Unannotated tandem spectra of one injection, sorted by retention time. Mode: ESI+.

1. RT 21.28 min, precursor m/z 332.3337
91.070 = 33
209.018 = 3
240.278 = 79
241.278 = 10
242.296 = 5
332.336 = 100

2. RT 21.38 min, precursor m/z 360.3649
91.092 = 100
92.098 = 8
136.156 = 4
313.287 = 12
357.351 = 10

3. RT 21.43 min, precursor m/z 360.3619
91.138 = 36
268.505 = 100
269.509 = 18
297.516 = 6
298.515 = 6
313.437 = 9
357.526 = 19
358.529 = 5

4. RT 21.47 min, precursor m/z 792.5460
125.105 = 5
184.221 = 43
650.005 = 11
651.015 = 6
652.017 = 100
653.019 = 41
654.028 = 18
655.031 = 5
790.080 = 13

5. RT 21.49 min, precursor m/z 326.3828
184.394 = 15
186.415 = 100
324.651 = 12

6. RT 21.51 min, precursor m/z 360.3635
91.160 = 23
268.571 = 100
269.575 = 17
313.502 = 7
314.517 = 9
324.686 = 12
357.614 = 41
358.619 = 19
358.730 = 8

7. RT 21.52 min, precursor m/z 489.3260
338.691 = 47
455.784 = 42
473.760 = 32
486.776 = 57
487.277 = 100
487.665 = 33

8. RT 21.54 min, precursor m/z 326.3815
184.398 = 16
186.419 = 100
187.422 = 39

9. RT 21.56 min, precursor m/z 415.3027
249.334 = 51
371.616 = 44
413.714 = 100

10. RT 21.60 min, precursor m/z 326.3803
184.395 = 14
186.418 = 100
187.422 = 29
324.692 = 6

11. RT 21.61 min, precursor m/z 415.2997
412.765 = 36
413.730 = 100

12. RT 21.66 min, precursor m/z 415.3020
93.179 = 6
216.627 = 5
249.329 = 20
371.610 = 5
372.619 = 6
413.732 = 100

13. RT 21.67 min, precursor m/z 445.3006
276.330 = 19
340.713 = 13
442.712 = 21
443.748 = 100

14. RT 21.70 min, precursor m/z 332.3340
91.159 = 58
240.517 = 100
241.520 = 26
330.540 = 6
330.664 = 15

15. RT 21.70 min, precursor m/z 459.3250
413.671 = 43
456.895 = 44
457.756 = 100

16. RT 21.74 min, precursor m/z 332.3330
91.162 = 53
119.220 = 9
148.271 = 9
240.515 = 100
241.522 = 13
270.518 = 7
329.526 = 8
330.536 = 8

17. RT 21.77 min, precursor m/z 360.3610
91.161 = 48
212.176 = 7
229.237 = 7
255.412 = 5
268.575 = 100
269.581 = 27
287.446 = 5
313.517 = 4
341.609 = 5
357.628 = 25
358.629 = 10

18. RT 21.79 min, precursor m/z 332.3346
91.161 = 35
92.165 = 7
105.189 = 7
240.513 = 100
241.518 = 15
330.532 = 8
330.653 = 11

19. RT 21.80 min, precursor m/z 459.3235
413.675 = 26
434.114 = 27
456.778 = 24
456.924 = 19
457.288 = 17
457.765 = 100

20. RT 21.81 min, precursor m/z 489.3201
319.993 = 16
417.677 = 18
486.780 = 100
487.276 = 66

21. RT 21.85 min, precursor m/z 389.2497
100.226 = 40
284.571 = 26
341.537 = 45
386.682 = 36
387.638 = 100

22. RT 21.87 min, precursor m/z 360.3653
91.159 = 75
92.164 = 15
255.417 = 9
268.575 = 100
269.577 = 49
313.517 = 19
357.612 = 52
358.625 = 44

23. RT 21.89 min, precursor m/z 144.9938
104.073 = 17
106.075 = 9
122.100 = 100
123.106 = 4
124.101 = 33
132.108 = 25
134.105 = 8

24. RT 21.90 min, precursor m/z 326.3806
184.406 = 11
186.418 = 100
187.420 = 9
256.442 = 10
324.561 = 15

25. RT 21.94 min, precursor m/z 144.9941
104.073 = 36
106.073 = 15
122.101 = 100
124.100 = 32
132.105 = 22
134.104 = 13

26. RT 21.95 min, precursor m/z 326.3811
186.414 = 100
187.415 = 9
267.407 = 8
267.845 = 7
307.420 = 8

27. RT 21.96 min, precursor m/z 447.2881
444.773 = 7
445.751 = 100

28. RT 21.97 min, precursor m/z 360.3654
91.162 = 18
187.284 = 10
268.575 = 100
269.577 = 16
313.513 = 18
315.490 = 7
357.619 = 30
358.625 = 13

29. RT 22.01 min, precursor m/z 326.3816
186.415 = 100
187.422 = 19
188.428 = 9

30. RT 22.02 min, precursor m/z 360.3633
91.160 = 26
255.409 = 8
268.570 = 100
269.579 = 15
270.416 = 7
313.519 = 8
314.513 = 8
357.615 = 24
358.631 = 12

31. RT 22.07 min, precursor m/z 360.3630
91.162 = 21
268.573 = 100
269.576 = 16
313.508 = 12
357.612 = 16
358.611 = 12

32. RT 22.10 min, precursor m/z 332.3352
91.160 = 57
92.161 = 12
240.517 = 100
241.523 = 28
242.530 = 5
329.529 = 12
330.536 = 9

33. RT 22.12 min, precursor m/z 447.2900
401.663 = 3
403.684 = 4
444.789 = 8
445.745 = 100

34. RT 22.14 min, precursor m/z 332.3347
91.159 = 44
240.516 = 100
241.520 = 15
273.447 = 5
329.512 = 6
330.568 = 4
330.656 = 5

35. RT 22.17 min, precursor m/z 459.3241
456.755 = 27
457.753 = 100

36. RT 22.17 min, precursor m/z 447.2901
443.766 = 4
444.766 = 8
445.745 = 100

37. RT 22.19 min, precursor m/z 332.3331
91.161 = 29
92.162 = 10
240.517 = 100
241.519 = 21
329.524 = 16
330.684 = 6

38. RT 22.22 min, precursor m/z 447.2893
444.729 = 9
445.741 = 100

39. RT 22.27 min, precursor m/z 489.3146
429.700 = 68
430.701 = 30
486.781 = 100
487.297 = 32

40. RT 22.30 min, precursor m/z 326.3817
186.415 = 100
187.419 = 23

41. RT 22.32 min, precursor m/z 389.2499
289.399 = 12
317.514 = 12
331.541 = 10
341.542 = 11
387.624 = 100

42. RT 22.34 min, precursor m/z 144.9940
104.073 = 24
122.100 = 100
124.101 = 49
132.106 = 34
133.106 = 5
134.104 = 12

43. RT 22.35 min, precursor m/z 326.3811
184.403 = 10
186.416 = 100
324.462 = 12

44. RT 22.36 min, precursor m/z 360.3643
91.161 = 37
92.160 = 11
268.572 = 100
269.579 = 17
289.465 = 8
304.491 = 5
313.515 = 16
314.521 = 6

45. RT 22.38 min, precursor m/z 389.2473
387.626 = 100

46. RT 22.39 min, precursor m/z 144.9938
104.075 = 27
122.102 = 100
123.104 = 4
124.102 = 31
132.105 = 31
134.102 = 5

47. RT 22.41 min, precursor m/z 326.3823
186.416 = 100
187.421 = 24
224.371 = 12

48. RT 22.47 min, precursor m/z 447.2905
444.793 = 26
445.729 = 100

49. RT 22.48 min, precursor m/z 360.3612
91.161 = 70
255.411 = 8
268.574 = 100
269.585 = 17
313.518 = 28
314.529 = 10

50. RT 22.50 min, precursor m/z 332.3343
91.161 = 49
166.290 = 5
240.515 = 100
241.521 = 10
271.404 = 5
329.524 = 17
330.546 = 5

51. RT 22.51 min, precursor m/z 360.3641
91.160 = 46
238.368 = 4
255.416 = 5
268.574 = 100
269.575 = 19
313.520 = 11
314.541 = 6
357.606 = 6

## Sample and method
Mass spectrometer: micrOTOF-Q II
Run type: blank
Dataset: Determinants of Chagas disease progression
